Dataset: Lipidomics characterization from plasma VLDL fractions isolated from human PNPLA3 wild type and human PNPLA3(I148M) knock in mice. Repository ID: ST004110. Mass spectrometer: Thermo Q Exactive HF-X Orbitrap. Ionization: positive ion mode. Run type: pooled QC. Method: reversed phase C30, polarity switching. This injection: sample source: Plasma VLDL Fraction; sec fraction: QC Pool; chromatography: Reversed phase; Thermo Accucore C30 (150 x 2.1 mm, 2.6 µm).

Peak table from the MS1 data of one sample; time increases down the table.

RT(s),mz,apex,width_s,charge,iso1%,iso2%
1318,371.3148,2.0e5,7,-,-,-
1318,212.1391,1.9e5,5,-,-,-
1318,257.1602,1.8e5,3,-,-,-
1319,273.2572,5.3e5,5,-,-,-
1319,661.6616,3.8e5,10,-,-,-
1319,229.1544,3.7e5,18,-,-,-
1319,787.7836,3.6e5,4,-,-,-
1319,601.6025,3.6e5,36,-,-,-
1319,786.8237,3.1e5,2,-,-,-
1319,620.5982,3.1e5,12,-,-,-
1319,329.2447,3.0e5,8,-,-,-
1319,384.3466,2.9e5,7,-,-,-
1319,669.6282,2.9e5,7,-,-,-
1319,549.4808,2.7e5,34,-,-,-
1319,1041.9337,2.7e5,4,1,96,-
1319,526.5010,2.7e5,13,-,-,-
1319,221.2259,2.6e5,5,-,-,-
1319,668.6160,2.5e5,7,-,-,-
1319,559.5555,2.5e5,8,-,-,-
1319,235.1548,2.4e5,8,-,-,-
1319,639.6295,2.3e5,56,-,-,-
1319,438.2269,2.3e5,21,-,-,-
1319,466.4043,2.2e5,3,-,-,-
1319,522.5075,2.1e5,27,-,-,-
1319,214.1798,2.1e5,6,-,-,-
1319,1072.0605,1.8e5,14,-,-,-
1319,247.2416,6.7e5,5,-,-,-
1319,219.2104,6.4e5,4,-,-,-
1319,233.2260,5.7e5,5,-,-,-
1319,213.1594,5.7e5,43,-,-,-
1319,306.2715,5.1e5,13,-,-,-
1319,354.3361,3.9e5,8,-,-,-
1319,278.2684,3.1e5,9,-,-,-
1319,205.1948,3.0e5,4,-,-,-
1319,222.1710,2.9e5,8,-,-,-
1319,283.1867,2.7e5,4,-,-,-
1319,364.3049,2.6e5,4,-,-,-
1319,313.1428,2.6e5,7,-,-,-
1319,283.2123,2.5e5,7,-,-,-
1319,295.1874,2.5e5,19,-,-,-
1319,306.2999,2.4e5,7,-,-,-
1319,814.8556,2.2e5,5,-,-,-
1319,202.1378,2.2e5,15,-,-,-
1319,241.2019,2.1e5,6,-,-,-
1319,279.1811,2.1e5,25,-,-,-
1319,266.1961,2.1e5,4,-,-,-
1319,302.2331,2.0e5,6,-,-,-
1319,265.2018,2.0e5,9,-,-,-
1319,328.2843,1.8e5,6,-,-,-
1319,269.2105,1.8e5,6,-,-,-
1320,681.4834,6.0e5,7,-,-,-
1320,493.4724,5.9e5,12,-,-,-
1320,319.2838,3.9e5,16,-,-,-
1320,723.5106,3.5e5,7,-,-,-
1320,225.0531,3.4e5,5,-,-,-
1320,892.8242,3.3e5,5,-,-,-
1320,332.1485,3.2e5,8,-,-,-
1320,615.6183,3.2e5,48,-,-,-
1320,265.1653,2.7e5,46,-,-,-
1320,605.5992,2.6e5,66,-,-,-
1320,226.1295,2.1e5,5,-,-,-
1320,291.2533,1.9e5,15,-,-,-
1320,261.2420,4.7e5,7,-,-,-
1320,419.3149,4.0e5,7,-,-,-
1320,667.6609,3.6e5,43,-,-,-
1320,633.6301,2.9e5,15,-,-,-
1320,637.6236,2.7e5,19,-,-,-
1320,255.0849,2.7e5,25,-,-,-
1320,371.1015,2.6e5,3,-,-,-
1320,248.0451,2.6e5,25,-,-,-
1320,534.5434,2.4e5,5,-,-,-
1320,869.9152,2.2e5,9,-,-,-
1321,646.6683,4.3e5,25,-,-,-
1321,224.1755,3.5e5,19,-,-,-
1321,1001.8889,3.0e5,5,1,75,-
1321,284.2943,2.6e5,11,-,-,-
1321,503.4930,2.4e5,21,-,-,-
1321,481.4430,2.3e5,6,-,-,-
1321,301.4899,2.2e5,3,-,-,-
1321,622.6013,1.9e5,3,-,-,-
1321,758.7941,1.9e5,4,-,-,-
1321,424.3482,1.8e5,5,-,-,-
1321,288.2528,5.8e5,22,-,-,-
1321,279.1580,2.4e5,13,-,-,-
1321,531.5243,2.1e5,4,-,-,-
1322,421.3513,2.6e5,25,-,-,-
1322,540.4472,2.2e5,55,-,-,-
1322,285.1669,2.1e5,2,-,-,-
1322,309.1301,2.0e5,12,-,-,-
1322,315.1772,2.0e5,19,-,-,-
1323,742.6491,4.1e5,4,1,52,-
1323,397.3821,3.6e5,4,-,-,-
1323,246.1200,1.8e5,19,-,-,-
1323,542.4259,1.8e5,6,-,-,-
1323,886.8212,4.4e5,5,1,56,-
1323,717.6400,4.0e5,8,-,-,-
1323,219.1449,2.0e5,21,-,-,-
1324,752.5202,2.8e5,17,-,-,-
1324,388.2536,2.2e5,43,-,-,-
1324,556.4417,2.2e5,17,-,-,-
